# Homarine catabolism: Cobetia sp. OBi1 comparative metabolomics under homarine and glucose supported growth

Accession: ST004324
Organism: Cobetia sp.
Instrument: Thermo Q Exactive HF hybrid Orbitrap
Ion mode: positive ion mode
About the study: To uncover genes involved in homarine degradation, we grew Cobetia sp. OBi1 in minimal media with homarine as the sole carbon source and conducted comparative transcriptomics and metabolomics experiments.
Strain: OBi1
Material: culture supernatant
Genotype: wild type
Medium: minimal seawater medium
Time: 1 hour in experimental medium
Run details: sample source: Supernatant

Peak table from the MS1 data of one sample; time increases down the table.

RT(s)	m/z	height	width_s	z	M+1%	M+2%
337	294.124	9.7e4	289	-	-	-
337	141.510	8.8e4	13	-	-	-
337	140.640	8.3e4	27	-	-	-
337	392.288	6.3e4	63	-	-	-
337	464.374	5.8e4	22	-	-	-
337	216.114	5.5e4	61	-	-	-
337	473.265	3.1e4	5	-	-	-
338	86.097	7.3e4	17	-	-	-
338	215.088	4.6e4	25	-	-	-
338	138.103	4.0e4	27	-	-	-
338	375.157	3.9e4	34	-	-	-
339	383.114	3.7e4	54	-	-	-
340	123.081	5.0e4	8	-	-	-
340	241.060	2.9e4	8	-	-	-
341	196.109	9.4e4	21	-	-	-
341	398.041	4.4e4	8	-	-	-
341	172.153	4.0e4	19	-	-	-
341	189.114	3.9e4	6	-	-	-
341	138.067	3.5e4	13	-	-	-
342	302.306	4.1e4	18	-	-	-
342	407.051	3.5e4	8	-	-	-
343	420.333	7.7e4	76	-	-	-
343	520.356	7.2e4	44	-	-	-
343	101.108	4.7e4	15	-	-	-
344	149.082	3.9e4	98	-	-	-
344	286.213	3.5e4	15	-	-	-
344	202.964	2.5e4	8	-	-	-
344	216.097	4.5e4	5	-	-	-
344	91.042	4.1e4	18	-	-	-
344	170.118	3.8e4	19	-	-	-
344	79.042	2.5e4	12	-	-	-
344	189.087	2.4e4	28	-	-	-
345	244.264	4.6e4	96	-	-	-
345	680.481	3.7e4	26	-	-	-
345	77.039	2.9e4	17	-	-	-
345	97.051	2.4e4	9	-	-	-
346	112.040	1.2e5	25	-	-	-
346	144.085	1.0e5	9	-	-	-
346	102.067	4.4e4	18	-	-	-
346	109.102	2.8e4	57	-	-	-
346	149.014	2.5e4	6	-	-	-
347	190.061	3.8e4	5	-	-	-
347	158.118	3.6e4	6	-	-	-
347	164.137	3.0e4	75	-	-	-
347	155.118	2.8e4	16	-	-	-
347	395.079	2.6e4	19	-	-	-
348	195.027	9.8e4	22	-	-	-
348	415.212	6.0e4	79	-	-	-
348	158.082	2.6e4	70	-	-	-
348	208.935	2.1e4	29	-	-	-
348	428.276	2.0e4	5	-	-	-
348	133.076	1.8e4	8	-	-	-
349	133.064	4.5e4	23	-	-	-
349	493.328	3.9e4	5	-	-	-
349	246.243	3.6e4	24	-	-	-
349	188.948	3.4e4	5	-	-	-
349	186.197	2.6e4	39	-	-	-
349	420.215	2.5e4	25	-	-	-
349	275.175	2.5e4	5	-	-	-
349	250.051	2.4e4	5	-	-	-
349	272.259	2.4e4	20	-	-	-
350	101.080	3.2e4	11	-	-	-
350	387.941	2.7e4	22	-	-	-
350	213.160	2.4e4	29	-	-	-
351	358.234	3.1e4	5	-	-	-
351	182.980	2.4e4	6	-	-	-
351	147.081	2.2e4	21	-	-	-
352	312.230	3.7e4	39	-	-	-
352	114.067	3.6e4	30	-	-	-
352	398.375	2.8e4	17	-	-	-
352	84.082	2.3e4	12	-	-	-
352	108.045	2.2e4	13	-	-	-
352	145.986	2.1e4	19	-	-	-
352	354.337	1.9e4	7	-	-	-
353	136.087	3.7e4	97	-	-	-
353	310.045	3.5e4	21	-	-	-
353	158.166	3.3e4	91	-	-	-
353	261.121	3.2e4	7	-	-	-
353	663.455	2.8e4	18	-	-	-
353	84.045	2.5e4	52	-	-	-
353	440.136	2.5e4	8	-	-	-
353	149.014	2.5e4	16	-	-	-
354	339.182	6.6e4	120	-	-	-
354	282.031	2.6e4	19	-	-	-
354	242.105	2.5e4	5	-	-	-
354	165.139	2.4e4	6	-	-	-
354	203.082	1.9e4	6	-	-	-
354	358.130	4.4e4	38	-	-	-
354	115.095	2.1e4	10	-	-	-
354	231.252	1.9e4	18	-	-	-
355	124.076	3.0e4	24	-	-	-
355	318.301	2.3e4	15	-	-	-
355	135.077	2.1e4	32	-	-	-
356	126.077	3.0e4	25	-	-	-
356	357.968	2.6e4	30	-	-	-
356	314.147	2.4e4	73	-	-	-
356	138.092	2.2e4	11	-	-	-
356	198.149	2.1e4	25	-	-	-
356	153.103	2.1e4	8	-	-	-
356	141.102	2.0e4	11	-	-	-
357	397.167	3.0e4	23	-	-	-
357	154.086	2.6e4	5	-	-	-
357	140.991	1.8e4	5	-	-	-
358	175.098	2.2e4	10	-	-	-
358	279.020	2.0e4	17	-	-	-
359	137.054	3.2e4	24	-	-	-
359	95.050	2.7e4	17	-	-	-
359	384.404	2.5e4	34	-	-	-
359	150.092	2.2e4	22	-	-	-
359	89.060	1.8e4	6	-	-	-
360	521.359	2.6e4	23	-	-	-
360	189.114	2.5e4	72	-	-	-
360	288.944	2.0e4	12	-	-	-
361	136.062	2.1e4	21	-	-	-
362	125.973	2.1e4	21	-	-	-
362	182.118	2.0e4	22	-	-	-
362	399.395	1.9e4	15	-	-	-
363	709.516	2.4e4	31	-	-	-
363	143.981	2.0e4	24	-	-	-
363	536.166	1.8e4	10	-	-	-
363	304.285	1.8e4	11	-	-	-
364	229.200	2.1e4	10	-	-	-
364	154.087	1.9e4	13	-	-	-
365	153.066	2.7e4	7	-	-	-
365	330.265	2.4e4	19	-	-	-
365	212.024	1.9e4	11	-	-	-
366	150.103	3.5e4	51	-	-	-
366	101.080	2.3e4	52	-	-	-
366	79.042	1.8e4	4	-	-	-
367	60.058	6.7e4	38	-	-	-
367	262.238	2.1e4	17	-	-	-
367	258.280	2.8e4	52	-	-	-
367	127.062	2.0e4	6	-	-	-
367	185.013	2.0e4	7	-	-	-
368	105.045	5.2e4	4	-	-	-
368	357.099	2.5e4	20	-	-	-
368	188.948	2.3e4	18	-	-	-
368	241.004	1.8e4	7	-	-	-
369	218.970	2.6e4	23	-	-	-
369	155.118	2.1e4	22	-	-	-
369	116.127	1.8e4	8	-	-	-
371	428.276	2.6e4	38	-	-	-
371	114.055	2.1e4	6	-	-	-
371	180.102	1.8e4	17	-	-	-
372	105.045	7.0e4	8	-	-	-
372	220.170	3.1e4	49	-	-	-
372	219.048	2.1e4	8	-	-	-
372	228.124	2.0e4	22	-	-	-
372	97.065	1.9e4	25	-	-	-
373	369.135	8.2e4	78	-	-	-
373	96.056	7.4e4	22	-	-	-
373	69.046	6.9e4	26	-	-	-
373	120.056	6.6e4	10	-	-	-
373	85.052	3.7e4	5	-	-	-
373	126.077	3.7e4	11	-	-	-
373	291.113	3.4e4	14	-	-	-
373	113.046	3.0e4	13	-	-	-
373	137.057	2.6e4	6	-	-	-
373	273.127	2.4e4	21	-	-	-
373	134.097	2.2e4	26	-	-	-
373	210.197	2.2e4	26	-	-	-
373	209.154	2.1e4	18	-	-	-
373	127.123	2.0e4	6	-	-	-
373	278.212	1.8e4	9	-	-	-
374	68.050	2.3e4	25	-	-	-
374	340.349	2.3e4	29	-	-	-
374	175.098	2.2e4	30	-	-	-
374	135.067	2.1e4	8	-	-	-
375	188.092	9.4e4	28	-	-	-
375	191.053	8.9e4	31	-	-	-
375	121.029	2.8e4	66	-	-	-
375	236.074	2.5e4	9	-	-	-
375	132.066	2.4e4	32	-	-	-
375	108.045	2.3e4	25	-	-	-
375	359.205	2.0e4	26	-	-	-
375	187.087	1.9e4	21	-	-	-
375	192.049	1.7e4	10	-	-	-
376	275.118	3.0e4	39	-	-	-
376	134.072	2.7e4	68	-	-	-
376	195.088	2.4e4	36	-	-	-
376	89.060	2.2e4	11	-	-	-
376	72.045	2.1e4	6	-	-	-
376	129.103	2.0e4	23	-	-	-
376	365.317	1.8e4	11	-	-	-
376	272.259	1.7e4	9	-	-	-
377	231.040	3.8e4	30	-	-	-
377	162.067	3.7e4	18	-	-	-
377	242.045	3.0e4	27	-	-	-
377	313.176	2.7e4	68	-	-	-
377	182.104	2.5e4	20	-	-	-
377	663.455	2.0e4	6	-	-	-
377	132.056	1.8e4	12	-	-	-
377	196.170	1.8e4	6	-	-	-
377	179.118	1.7e4	8	-	-	-
378	343.296	9.5e4	248	-	-	-
378	240.143	6.0e4	83	-	-	-
378	323.057	4.6e4	35	-	-	-
378	126.078	3.6e4	8	-	-	-
378	185.165	2.7e4	62	-	-	-
378	256.166	2.5e4	16	-	-	-
